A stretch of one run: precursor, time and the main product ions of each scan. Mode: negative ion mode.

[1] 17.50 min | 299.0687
{64.094, 6}
{130.093, 6}
{165.053, 5}
{168.992, 6}
{213.015, 8}
{217.196, 22}
{232.984, 9}
{250.993, 7}
{257.022, 100}
{278.985, 46}
{299.067, 53}

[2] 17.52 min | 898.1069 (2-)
{217.309, 66}
{227.203, 100}
{278.607, 21}
{302.195, 24}
{311.731, 25}
{1163.137, 23}
{1250.866, 24}
{1548.600, 27}

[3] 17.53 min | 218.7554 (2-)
{51.846, 16}
{58.108, 19}
{132.991, 23}
{154.992, 22}
{170.987, 30}
{178.992, 52}
{198.982, 100}
{199.000, 43}
{214.907, 18}

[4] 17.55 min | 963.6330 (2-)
{145.271, 15}
{198.566, 15}
{203.468, 16}
{210.017, 94}
{225.186, 21}
{227.201, 100}
{302.193, 36}
{690.400, 14}
{705.611, 17}
{745.431, 21}
{752.503, 16}
{849.028, 44}
{849.525, 32}
{963.633, 22}
{1770.313, 16}

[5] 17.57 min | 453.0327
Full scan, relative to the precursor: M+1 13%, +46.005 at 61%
{112.985, 40}
{143.011, 27}
{213.014, 48}
{323.254, 5}
{366.025, 6}
{453.034, 100}

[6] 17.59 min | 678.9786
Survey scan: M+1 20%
{166.992, 100}
{314.986, 15}
{678.977, 15}

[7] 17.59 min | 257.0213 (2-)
{58.546, 6}
{60.826, 11}
{61.621, 7}
{69.832, 8}
{72.441, 7}
{92.111, 6}
{92.995, 7}
{123.369, 7}
{190.992, 11}
{213.014, 100}
{215.669, 45}
{216.990, 16}
{228.989, 11}
{236.997, 10}
{268.382, 6}

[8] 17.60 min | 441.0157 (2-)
{50.066, 4}
{52.297, 4}
{60.826, 6}
{86.502, 4}
{96.959, 14}
{108.719, 4}
{132.091, 4}
{215.662, 27}
{302.193, 4}
{400.995, 5}
{408.031, 4}
{441.017, 100}

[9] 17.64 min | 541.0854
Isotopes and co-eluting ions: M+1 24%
{195.023, 11}
{213.014, 82}
{257.004, 5}
{497.096, 100}

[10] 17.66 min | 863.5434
{213.014, 100}
{233.931, 16}
{394.788, 19}
{435.022, 21}
{506.671, 18}

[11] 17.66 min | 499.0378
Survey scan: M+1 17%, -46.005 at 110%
{61.009, 16}
{61.012, 12}
{71.043, 10}
{213.015, 18}
{245.027, 11}
{252.780, 11}
{293.881, 11}
{302.183, 20}
{453.033, 100}

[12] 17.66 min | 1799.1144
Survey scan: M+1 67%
{128.531, 47}
{145.137, 53}
{218.830, 100}
{370.611, 48}
{611.309, 49}
{1114.708, 59}
{1799.104, 61}

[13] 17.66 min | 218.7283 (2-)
{55.286, 24}
{60.943, 22}
{64.265, 21}
{82.628, 26}
{132.990, 38}
{141.580, 20}
{170.986, 42}
{178.992, 38}
{190.990, 25}
{198.982, 100}
{199.000, 44}
{234.348, 24}

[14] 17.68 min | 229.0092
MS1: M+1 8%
{229.009, 100}

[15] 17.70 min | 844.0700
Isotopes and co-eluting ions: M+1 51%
{60.997, 100}
{145.993, 83}
{167.142, 89}
{332.032, 93}
{372.953, 84}
{465.366, 86}

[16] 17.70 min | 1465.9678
{117.067, 20}
{134.539, 25}
{217.320, 100}
{276.659, 24}
{435.724, 26}
{615.048, 29}

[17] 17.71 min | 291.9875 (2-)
{217.321, 5}
{228.025, 100}
{291.987, 99}

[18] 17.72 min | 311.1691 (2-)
{61.004, 2}
{66.268, 1}
{68.582, 1}
{72.066, 1}
{98.954, 1}
{115.676, 1}
{136.893, 1}
{138.149, 1}
{148.896, 1}
{183.011, 7}
{184.019, 2}
{198.426, 1}
{215.847, 1}
{220.522, 1}
{227.806, 1}
{244.983, 1}
{250.995, 2}
{276.903, 1}
{290.986, 4}
{293.207, 1}
{311.169, 100}

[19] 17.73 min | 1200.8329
{114.792, 78}
{155.843, 81}
{480.542, 100}

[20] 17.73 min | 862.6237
{60.998, 100}
{139.855, 36}
{213.014, 50}
{304.742, 35}
{434.415, 37}

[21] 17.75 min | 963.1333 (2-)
{210.018, 68}
{214.561, 52}
{227.202, 100}
{289.337, 57}
{298.553, 50}
{327.850, 54}
{508.946, 53}
{702.701, 59}
{849.026, 62}
{1220.156, 56}

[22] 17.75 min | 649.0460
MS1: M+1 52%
{60.999, 36}
{76.995, 17}
{83.933, 16}
{253.131, 19}
{649.048, 100}

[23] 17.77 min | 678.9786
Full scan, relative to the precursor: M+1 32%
{56.973, 5}
{166.992, 100}
{314.986, 16}
{317.789, 5}
{417.495, 5}
{678.974, 14}

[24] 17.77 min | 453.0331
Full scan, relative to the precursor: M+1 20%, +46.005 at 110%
{112.985, 17}
{131.866, 4}
{143.010, 28}
{213.014, 48}
{217.205, 22}
{353.670, 6}
{453.033, 100}

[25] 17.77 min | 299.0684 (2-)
{53.147, 6}
{54.452, 6}
{60.713, 6}
{61.001, 10}
{61.004, 8}
{66.071, 7}
{119.052, 7}
{161.057, 6}
{213.014, 15}
{217.188, 8}
{257.021, 100}
{278.985, 57}
{299.069, 52}
{302.184, 8}

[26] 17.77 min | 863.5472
{61.001, 82}
{213.014, 96}
{247.991, 54}
{302.194, 100}

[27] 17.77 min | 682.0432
{60.997, 36}
{61.000, 43}
{93.018, 25}
{156.154, 26}
{213.014, 44}
{248.135, 37}
{276.810, 25}
{301.276, 25}
{453.034, 100}
{682.036, 28}

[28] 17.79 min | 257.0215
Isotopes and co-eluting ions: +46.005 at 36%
{132.101, 7}
{213.014, 100}
{216.989, 16}
{228.988, 9}
{257.025, 96}

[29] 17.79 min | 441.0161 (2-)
{54.285, 4}
{60.716, 4}
{87.459, 4}
{88.719, 4}
{91.146, 3}
{96.959, 5}
{122.624, 4}
{162.511, 4}
{217.145, 15}
{222.930, 4}
{302.190, 5}
{441.016, 100}

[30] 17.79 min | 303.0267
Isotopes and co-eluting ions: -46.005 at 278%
{79.060, 15}
{84.971, 16}
{104.948, 14}
{134.171, 17}
{151.910, 16}
{216.990, 41}
{217.140, 78}
{236.215, 16}
{245.972, 16}
{254.986, 22}
{255.240, 19}
{257.022, 100}
{262.995, 20}
{282.979, 35}

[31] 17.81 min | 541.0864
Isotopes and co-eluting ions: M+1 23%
{60.914, 6}
{195.024, 11}
{213.014, 85}
{215.080, 26}
{497.096, 100}

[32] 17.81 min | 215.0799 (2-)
{57.365, 21}
{63.379, 25}
{125.872, 77}
{128.995, 37}
{143.704, 22}
{163.011, 23}
{166.992, 100}
{194.987, 100}
{195.006, 39}
{197.116, 24}
{218.941, 48}

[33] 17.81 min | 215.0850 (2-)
{55.099, 15}
{91.984, 13}
{125.872, 58}
{128.995, 29}
{145.424, 15}
{153.128, 14}
{157.862, 32}
{166.991, 39}
{194.987, 100}
{195.006, 24}
{218.928, 30}

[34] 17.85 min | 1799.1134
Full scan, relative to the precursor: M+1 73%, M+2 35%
{132.385, 19}
{159.753, 19}
{184.510, 22}
{215.278, 41}
{215.303, 100}
{242.709, 22}
{1799.092, 54}

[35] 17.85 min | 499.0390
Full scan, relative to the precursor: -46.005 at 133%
{213.015, 13}
{218.834, 23}
{223.792, 10}
{453.033, 100}

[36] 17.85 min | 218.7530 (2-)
{50.274, 21}
{58.608, 23}
{58.851, 24}
{61.004, 54}
{80.699, 28}
{80.906, 25}
{132.990, 43}
{154.992, 28}
{158.631, 26}
{169.593, 29}
{170.986, 58}
{178.992, 66}
{183.753, 26}
{187.539, 29}
{190.990, 31}
{198.598, 26}
{198.982, 100}
{198.999, 64}
{209.275, 24}

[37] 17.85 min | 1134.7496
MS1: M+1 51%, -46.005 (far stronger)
{121.953, 28}
{159.859, 30}
{180.783, 32}
{188.226, 35}
{242.109, 33}
{302.191, 100}
{800.713, 41}

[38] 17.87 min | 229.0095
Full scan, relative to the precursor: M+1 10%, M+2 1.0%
{229.009, 100}

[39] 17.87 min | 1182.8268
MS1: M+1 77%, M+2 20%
{89.023, 66}
{143.118, 78}
{155.082, 100}
{226.126, 66}
{974.445, 79}
{1182.812, 87}

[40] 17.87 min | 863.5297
{61.000, 56}
{213.014, 100}
{824.196, 36}

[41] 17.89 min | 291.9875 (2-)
{217.318, 5}
{228.025, 100}
{291.987, 94}

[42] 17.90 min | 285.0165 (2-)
{60.700, 8}
{62.618, 7}
{75.029, 7}
{78.509, 8}
{94.333, 7}
{107.888, 6}
{117.445, 6}
{124.326, 8}
{155.520, 7}
{190.062, 7}
{216.990, 12}
{217.422, 31}
{220.388, 7}
{244.983, 12}
{257.021, 100}
{264.989, 17}

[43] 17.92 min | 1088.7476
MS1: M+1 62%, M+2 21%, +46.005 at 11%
{101.072, 18}
{143.119, 30}
{144.102, 18}
{145.843, 11}
{155.082, 25}
{186.125, 23}
{197.130, 46}
{225.161, 13}
{256.204, 29}
{302.189, 26}
{336.836, 14}
{352.927, 12}
{508.353, 21}
{680.514, 16}
{702.871, 15}
{737.536, 17}
{850.261, 14}
{893.621, 48}
{932.670, 26}
{1021.120, 13}
{1044.609, 12}
{1088.755, 100}

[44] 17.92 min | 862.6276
{60.998, 46}
{61.001, 100}
{174.896, 41}
{213.015, 60}
{228.206, 42}
{367.016, 48}
{568.761, 42}

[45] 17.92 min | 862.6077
{61.007, 39}
{70.881, 24}
{92.880, 28}
{213.014, 62}
{227.833, 25}
{249.936, 25}
{302.236, 100}
{552.557, 29}
{710.848, 34}

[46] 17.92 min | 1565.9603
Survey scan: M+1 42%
{117.720, 91}
{398.200, 97}
{439.190, 81}
{441.245, 99}
{573.614, 77}
{951.790, 97}
{1458.680, 100}

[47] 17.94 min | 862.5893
{61.008, 81}
{121.976, 61}
{213.014, 100}
{239.143, 53}
{538.719, 59}
{684.582, 67}
{709.537, 74}
{853.966, 49}

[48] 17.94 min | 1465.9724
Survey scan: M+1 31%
{131.007, 76}
{139.984, 79}
{709.725, 99}
{774.839, 82}
{885.925, 100}

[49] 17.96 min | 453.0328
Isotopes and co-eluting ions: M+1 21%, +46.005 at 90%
{61.001, 12}
{119.862, 5}
{143.010, 28}
{213.014, 57}
{254.794, 5}
{302.235, 11}
{302.729, 5}
{308.886, 5}
{381.799, 5}
{392.981, 7}
{453.035, 100}

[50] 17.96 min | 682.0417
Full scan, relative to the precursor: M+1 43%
{131.176, 28}
{143.010, 32}
{213.015, 46}
{218.907, 35}
{218.926, 56}
{224.990, 32}
{453.032, 100}
{561.118, 33}
{595.242, 31}

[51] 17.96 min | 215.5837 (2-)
{58.742, 19}
{61.000, 26}
{65.296, 17}
{103.890, 17}
{116.995, 18}
{125.872, 100}
{134.742, 18}
{157.863, 37}
{166.992, 38}
{194.987, 44}

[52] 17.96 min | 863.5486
{61.002, 65}
{156.000, 33}
{213.014, 100}
{302.192, 61}
{505.230, 35}

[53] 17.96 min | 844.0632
{60.997, 94}
{61.000, 100}
{346.351, 74}
{348.671, 89}

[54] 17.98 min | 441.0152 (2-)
{60.713, 5}
{63.407, 3}
{85.040, 4}
{111.995, 4}
{217.133, 6}
{217.157, 8}
{227.122, 4}
{229.426, 4}
{233.398, 3}
{375.685, 4}
{441.016, 100}

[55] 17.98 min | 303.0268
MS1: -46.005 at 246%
{171.048, 10}
{216.990, 20}
{257.022, 100}
{282.979, 20}

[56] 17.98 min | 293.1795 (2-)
{54.397, 3}
{61.000, 8}
{65.250, 3}
{96.959, 54}
{177.502, 3}
{193.159, 5}
{197.517, 3}
{228.026, 4}
{229.028, 11}
{252.989, 4}
{293.179, 100}
{302.232, 5}

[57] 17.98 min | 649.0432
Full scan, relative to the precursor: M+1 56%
{53.901, 13}
{60.998, 33}
{126.097, 13}
{169.804, 13}
{302.192, 26}
{360.348, 15}
{435.026, 35}
{451.777, 15}
{564.387, 15}
{606.630, 15}
{649.044, 100}

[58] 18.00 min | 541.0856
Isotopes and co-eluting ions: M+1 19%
{60.916, 7}
{81.043, 6}
{195.023, 9}
{213.014, 76}
{215.077, 40}
{215.101, 6}
{243.974, 6}
{244.863, 5}
{257.004, 11}
{302.196, 9}
{421.898, 6}
{497.018, 8}
{497.096, 100}
{501.400, 6}

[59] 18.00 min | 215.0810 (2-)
{60.646, 23}
{122.893, 23}
{125.872, 100}
{157.862, 54}
{166.991, 70}
{171.646, 22}
{194.987, 76}
{209.931, 22}
{218.946, 30}
{228.885, 27}

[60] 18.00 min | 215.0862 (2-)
{58.414, 20}
{60.647, 24}
{66.633, 20}
{70.113, 23}
{76.479, 21}
{125.872, 95}
{128.995, 27}
{166.992, 60}
{186.431, 23}
{194.988, 100}
{195.005, 22}
{218.912, 40}
{218.935, 48}

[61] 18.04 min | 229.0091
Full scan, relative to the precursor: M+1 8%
{229.009, 100}

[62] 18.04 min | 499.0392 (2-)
{56.090, 12}
{60.874, 16}
{60.877, 19}
{71.613, 13}
{93.115, 12}
{99.734, 12}
{104.229, 14}
{213.015, 13}
{215.283, 91}
{453.033, 100}
{480.782, 13}

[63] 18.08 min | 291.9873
{228.025, 100}
{291.987, 100}

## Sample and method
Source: Mus musculus
Instrument: Thermo Q Exactive HF-X Orbitrap
This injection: strain: C57BL/6J; genotype: p53 K316P mutant; method: reversed phase C18 lipidomics, positive/negative switching; material: liver; extract: water/methanol/MTBE liquid-liquid partition; experimental factor(s): p53 K316P m/m
Data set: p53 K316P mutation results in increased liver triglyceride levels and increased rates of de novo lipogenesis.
